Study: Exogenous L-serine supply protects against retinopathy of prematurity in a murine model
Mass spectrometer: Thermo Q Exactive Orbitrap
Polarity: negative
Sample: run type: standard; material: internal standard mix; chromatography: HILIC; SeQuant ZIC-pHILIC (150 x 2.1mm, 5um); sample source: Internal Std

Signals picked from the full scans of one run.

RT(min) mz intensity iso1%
0.65 157.3122 1.5e4 -
0.65 311.2942 1.5e4 -
0.65 100.6800 1.5e4 -
0.65 462.3025 1.1e4 -
0.67 84.7040 2.0e4 -
0.67 202.1084 1.7e4 -
0.67 69.9172 1.6e4 -
0.67 258.1096 1.5e4 -
0.67 271.0938 1.4e4 -
0.67 154.0395 1.4e4 -
0.67 258.0984 1.3e4 -
0.67 72.0078 1.3e4 -
0.69 178.9822 1.7e4 -
0.69 117.9272 1.5e4 -
0.69 203.8330 1.2e4 -
0.69 216.0512 7.9e3 -
0.71 155.9454 2.8e4 -
0.71 279.2317 2.1e4 -
0.71 185.0648 1.6e4 -
0.71 221.1030 1.5e4 -
0.71 254.2194 1.4e4 -
0.71 226.0913 1.4e4 -
0.71 183.0297 1.3e4 -
0.71 629.2451 1.3e4 -
0.71 115.0386 1.3e4 -
0.71 78.3531 1.1e4 -
0.71 255.1580 1.1e4 -
0.71 91.0121 1.1e4 -
0.71 238.1085 1.1e4 -
0.71 291.1101 9.0e3 -
0.73 231.0986 2.9e4 -
0.73 175.0974 2.1e4 -
0.73 111.0379 2.0e4 -
0.73 108.0463 1.4e4 -
0.73 323.1673 1.3e4 -
0.73 263.1037 1.2e4 -
0.76 165.0653 1.2e4 -
0.78 141.0654 2.9e4 -
0.78 147.0742 1.9e4 -
0.78 144.0188 1.7e4 -
0.78 206.1033 1.4e4 -
0.78 171.0297 1.1e4 -
0.80 145.0140 1.6e4 -
0.80 242.0782 1.3e4 -
0.80 184.0694 1.3e4 -
0.80 131.0078 8.6e3 -
0.82 123.0379 2.3e4 -
0.82 88.4887 1.5e4 -
0.82 313.1736 1.5e4 -
0.82 183.0101 1.2e4 -
0.84 94.0034 2.5e4 -
0.84 96.0442 2.4e4 -
0.84 173.0565 2.3e4 -
0.84 234.0983 2.1e4 -
0.84 217.0910 1.8e4 -
0.84 195.0872 1.5e4 -
0.84 102.0084 1.4e4 -
0.84 132.0828 1.3e4 -
0.84 235.9737 1.3e4 -
0.84 229.1080 1.2e4 -
0.84 103.0387 1.1e4 -
0.87 149.0817 3.6e4 -
0.87 266.1148 3.3e4 -
0.87 238.0833 3.3e4 -
0.87 160.0694 3.2e4 -
0.87 181.0504 3.1e4 -
0.87 129.0443 3.0e4 -
0.87 137.0535 2.8e4 -
0.87 96.0316 2.8e4 -
0.87 226.0832 2.7e4 -
0.87 185.0566 2.7e4 -
0.87 228.0989 2.3e4 -
0.87 83.0375 2.3e4 -
0.87 185.0692 2.1e4 -
0.87 84.7032 2.0e4 -
0.87 105.0318 2.0e4 -
0.87 130.0270 2.0e4 -
0.87 153.0654 1.9e4 -
0.87 221.9080 1.9e4 -
0.87 69.9166 1.8e4 -
0.87 235.0724 1.7e4 -
0.87 156.0300 1.6e4 -
0.87 279.6663 1.6e4 -
0.87 150.9963 1.5e4 -
0.87 100.6799 1.5e4 -
0.87 132.0317 1.3e4 -
0.87 194.0668 1.1e4 -
0.87 125.0453 1.0e4 -
0.89 240.0877 3.7e4 -
0.89 215.1036 2.9e4 -
0.89 120.0427 2.8e4 -
0.89 250.0834 2.3e4 -
0.89 103.0288 2.1e4 -
0.89 305.1256 1.8e4 -
0.89 279.1100 1.5e4 -
0.89 134.9716 1.4e4 -
0.89 277.0004 1.2e4 -
0.89 251.9939 1.2e4 -
0.89 194.0919 1.2e4 -
0.91 94.9628 2.1e4 -
0.91 293.1257 1.3e4 -
0.93 271.1300 1.7e4 -
0.93 256.1192 1.4e4 -
0.95 254.1035 2.1e4 -
0.95 296.1253 2.1e4 -
0.95 91.0446 1.3e4 -
0.95 261.1093 1.2e4 -
0.95 167.0348 1.2e4 -
0.98 185.0454 3.7e4 -
0.98 176.0926 3.6e4 -
0.98 213.0767 3.6e4 -
0.98 226.0720 3.5e4 -
0.98 137.0705 3.2e4 -
0.98 170.0709 3.2e4 -
0.98 190.0800 3.1e4 -
0.98 188.0814 3.1e4 -
0.98 187.0974 3.0e4 -
0.98 240.0990 3.0e4 -
0.98 124.0582 2.9e4 -
0.98 131.0599 2.8e4 -
0.98 267.0987 2.7e4 -
0.98 217.0717 2.7e4 -
0.98 222.0771 2.6e4 -
0.98 206.0669 2.5e4 -
0.98 78.3844 2.4e4 -
0.98 208.0614 2.2e4 -
0.98 230.0669 2.2e4 -
0.98 149.0341 2.1e4 -
0.98 281.1143 2.0e4 -
0.98 273.1092 1.9e4 -
0.98 280.1303 1.9e4 -
0.98 280.0940 1.8e4 -
0.98 239.0673 1.8e4 -
0.98 109.0600 1.8e4 -
0.98 258.0984 1.8e4 -
0.98 85.0394 1.7e4 -
0.98 285.1094 1.7e4 -
0.98 245.0779 1.6e4 -
0.98 88.4878 1.6e4 -
0.98 276.0991 1.6e4 -
0.98 209.0566 1.6e4 -
0.98 238.1085 1.4e4 -
0.98 232.1191 1.4e4 -
0.98 260.1141 1.4e4 -
0.98 229.0911 1.4e4 -
0.98 204.0512 1.3e4 -
0.98 629.2461 1.3e4 -
0.98 267.1099 1.0e4 -
0.98 226.5297 1.0e4 -
1.00 110.0708 1.9e4 -
1.00 259.0936 1.9e4 -
1.00 238.0914 1.5e4 -
1.00 271.0938 1.5e4 -
1.00 906.1107 1.3e4 -
1.00 106.0791 1.1e4 -
1.06 221.9090 1.5e4 -
1.06 178.9822 1.3e4 -
1.08 216.0513 1.3e4 -
1.08 308.1254 1.2e4 -
1.08 97.0506 1.2e4 -
1.11 180.0763 3.4e4 -
1.11 163.0690 2.7e4 -
1.11 256.0940 2.7e4 -
1.11 241.1194 2.0e4 -
1.11 205.1081 1.9e4 -
1.11 513.1637 1.6e4 -
1.11 462.3029 1.5e4 -
1.11 258.1097 1.4e4 -
1.11 109.0029 1.4e4 -
1.11 143.0474 1.4e4 -
1.11 184.0694 1.2e4 -
1.13 189.0403 1.9e4 -
1.13 83.0102 1.9e4 -
1.13 125.0535 1.5e4 -
1.13 112.9841 1.4e4 -
1.13 135.9435 1.3e4 -
1.13 159.0490 1.3e4 -
1.13 192.0957 1.2e4 -
1.13 233.9229 1.1e4 -
1.13 105.9999 1.1e4 -
1.15 134.9716 1.5e4 -
1.15 256.1191 1.4e4 -
1.15 206.1033 1.4e4 -
1.15 195.9044 1.2e4 -
1.15 156.0300 1.1e4 -
1.15 154.0395 1.0e4 -
1.17 144.0426 3.3e4 -
1.17 214.0913 3.0e4 -
1.17 282.1097 3.0e4 -
1.17 148.0694 2.6e4 -
1.17 78.3837 1.9e4 -
1.17 166.0970 1.7e4 -
1.17 247.0935 1.6e4 -
1.17 215.0753 1.6e4 -
1.17 93.0194 1.5e4 -
1.17 69.9165 1.5e4 -
1.17 115.5763 1.4e4 -
1.17 263.1039 1.4e4 -
1.17 323.1674 1.4e4 -
1.17 108.0270 1.3e4 -
1.17 134.0410 1.3e4 -
1.17 204.9333 1.2e4 -
1.17 131.0076 1.0e4 -
1.17 100.9843 8.5e3 -
1.19 162.0532 1.5e4 -
1.19 86.0315 1.1e4 -
1.22 132.0301 1.7e4 -
1.22 96.9835 1.2e4 -
1.22 217.8345 1.1e4 -
1.24 143.0811 1.8e4 -
1.26 128.0338 1.2e4 -
1.28 83.0431 1.7e4 -
1.28 221.9106 1.5e4 -
1.28 150.9962 1.4e4 -
1.30 211.0804 1.5e4 -
1.30 353.2143 1.3e4 -
1.30 245.0778 1.2e4 -
1.30 89.0231 1.1e4 -
1.32 236.0929 2.3e4 -
1.32 94.9964 1.8e4 -
1.32 129.0317 1.6e4 -
1.32 186.0851 1.4e4 -
1.32 115.5764 1.4e4 -
1.32 130.0270 1.3e4 -
1.32 191.1063 1.1e4 -
1.32 258.0984 1.1e4 -
1.32 255.1578 9.2e3 -
1.35 176.0644 2.8e4 -
1.35 141.0191 2.4e4 -
1.35 94.9627 2.0e4 -
1.35 158.0582 1.9e4 -
1.35 183.0297 1.5e4 -
1.35 131.0077 1.0e4 -
1.37 160.0865 2.1e4 -
1.37 125.0454 9.6e3 -
1.37 684.1855 9.4e3 -
1.39 186.0406 2.4e4 -
1.39 83.0099 1.9e4 -
1.39 109.0186 1.5e4 -
1.39 462.3054 1.4e4 -
1.39 150.0487 1.4e4 -
1.39 132.0278 1.2e4 -
1.41 84.0442 3.6e4 -
1.41 93.0445 3.4e4 -
1.41 125.0705 3.1e4 -
1.41 119.0474 2.9e4 -
1.41 167.0559 2.8e4 -
1.41 212.0563 2.7e4 -
1.41 253.0831 2.6e4 -
1.41 278.1147 2.5e4 -
1.41 246.0983 2.4e4 -
1.41 109.0506 2.4e4 -
1.41 226.0914 2.0e4 -
1.41 178.0971 1.9e4 -
1.41 83.0377 1.7e4 -
1.41 217.1081 1.7e4 -
1.41 161.0534 1.6e4 -
1.41 271.1301 1.5e4 -
1.41 108.0270 1.4e4 -
1.41 109.0600 1.4e4 -
1.41 159.0490 1.3e4 -
1.41 279.6663 1.1e4 -
1.41 82.9528 9.7e3 -
1.41 101.0344 9.7e3 -
1.44 215.0673 3.2e4 -
1.44 168.0763 2.6e4 -
1.44 244.1191 2.1e4 -
1.44 97.0030 1.7e4 -
1.44 281.1144 1.6e4 -
1.44 154.0395 1.1e4 -
1.46 139.0610 3.3e4 -
1.46 137.0817 1.2e4 -
1.46 91.0445 1.1e4 -
1.49 94.9959 2.3e4 -
1.49 83.0373 1.8e4 -
1.49 162.0487 1.2e4 -
1.49 198.0407 1.1e4 -
1.53 299.1475 1.8e4 -
1.53 88.4881 1.6e4 -
1.53 178.9823 1.3e4 -
1.53 122.0425 1.1e4 -
1.55 176.0451 3.4e4 -
1.55 78.3841 1.6e4 -
1.55 213.0961 1.3e4 -
1.55 221.0294 9.9e3 -
1.57 172.0865 1.4e4 -
1.57 232.1191 1.4e4 -
1.57 235.9739 1.4e4 -
1.57 92.0129 1.3e4 -
1.57 184.0695 1.2e4 -
1.57 166.0970 1.1e4 -
1.60 199.0804 2.4e4 -
1.60 150.0487 1.7e4 -
1.60 195.0873 1.6e4 -
1.60 183.0101 1.6e4 -
1.60 129.0906 1.1e4 -
1.60 684.1624 1.0e4 -
1.60 187.1074 9.5e3 -
1.62 149.0534 3.3e4 -
1.62 93.0275 3.1e4 -
1.62 186.0658 3.1e4 -
1.62 219.0874 3.0e4 -
1.62 214.1084 2.8e4 -
1.62 244.0827 2.3e4 -
1.62 83.0376 1.6e4 -
1.62 271.0937 1.4e4 -
1.62 139.0691 1.4e4 -
1.62 194.0920 1.3e4 -
1.62 132.0827 1.3e4 -
1.62 193.1080 1.3e4 -
1.62 574.8854 1.3e4 -
1.62 261.1094 1.2e4 -
1.62 128.0338 1.2e4 -
1.62 135.9435 1.2e4 -
1.62 277.0005 1.1e4 -
1.64 245.0779 1.3e4 -
1.64 117.9273 1.1e4 -
1.66 134.0421 1.9e4 -
1.66 78.3852 1.9e4 -
1.66 69.9174 1.6e4 -
1.66 227.0924 1.2e4 -
1.66 323.1672 1.0e4 -
1.69 249.0882 3.2e4 -
1.69 156.9427 2.0e4 -
1.69 120.0314 1.4e4 -
1.69 135.0742 1.3e4 -
1.69 190.0971 1.3e4 -
1.69 157.0585 1.3e4 -
1.71 109.0029 1.1e4 -
1.75 214.8314 2.0e4 -
1.75 84.7036 1.7e4 -
1.75 195.9043 1.3e4 -
1.75 217.8345 1.2e4 -
1.75 178.9822 1.2e4 -
1.75 251.9940 1.1e4 -
1.75 226.5314 1.0e4 -
1.75 684.1901 9.7e3 -
1.80 134.9716 1.7e4 -
1.80 69.8913 8.7e3 -
1.82 94.9960 2.4e4 -
1.82 254.1148 2.2e4 -
1.82 100.6801 1.6e4 -
1.82 103.0387 1.3e4 -
1.82 115.5770 1.3e4 -
1.82 143.0473 1.1e4 -
1.84 72.0078 1.2e4 -
1.84 273.1094 1.2e4 -
1.84 204.0764 1.1e4 -
1.84 262.0835 9.7e3 -
1.84 140.0239 9.2e3 -
1.87 212.8333 1.5e4 -
1.87 132.0318 1.2e4 -
1.89 220.0826 2.9e4 -
1.89 270.1097 2.7e4 -
1.89 513.1634 2.1e4 -
1.89 185.0648 1.3e4 -
1.89 284.1253 1.3e4 -
1.91 192.0876 3.6e4 -
1.91 178.0719 3.5e4 -
1.91 268.0940 2.9e4 -
1.91 253.1195 2.4e4 -
1.91 221.9130 2.4e4 -
1.91 181.0716 2.3e4 -
1.91 136.0137 2.1e4 -
1.91 78.3848 2.1e4 -
1.91 134.0416 2.1e4 -
1.91 88.4882 2.0e4 -
1.91 296.1253 1.8e4 -
1.91 279.1101 1.8e4 -
1.91 337.1831 1.7e4 -
1.91 294.1097 1.7e4 -
1.91 256.1191 1.6e4 -
1.91 244.0941 1.5e4 -
1.91 258.0985 1.5e4 -
1.91 78.3533 1.2e4 -
1.91 279.6665 1.2e4 -
1.91 112.9841 1.2e4 -
1.91 130.0269 1.1e4 -
1.91 906.1201 1.1e4 -
1.91 182.0921 1.1e4 -
1.91 108.0270 1.1e4 -
1.91 277.0004 9.6e3 -
1.93 94.9624 2.5e4 -
1.93 84.7040 2.1e4 -
1.93 311.2943 1.6e4 -
1.93 280.0941 1.5e4 -
1.93 184.0694 1.4e4 -
1.95 203.0672 1.9e4 -
1.95 238.1085 1.6e4 -
1.95 231.0875 1.4e4 -
1.95 276.0991 1.3e4 -
1.95 145.0141 1.3e4 -
1.95 187.2151 1.2e4 -
1.95 323.1673 1.2e4 -
1.95 263.1040 1.1e4 -
1.95 159.0490 9.8e3 -
1.98 99.0550 2.1e4 -
1.98 121.0029 1.5e4 -
1.98 195.0510 1.4e4 -
2.00 121.0280 2.0e4 -
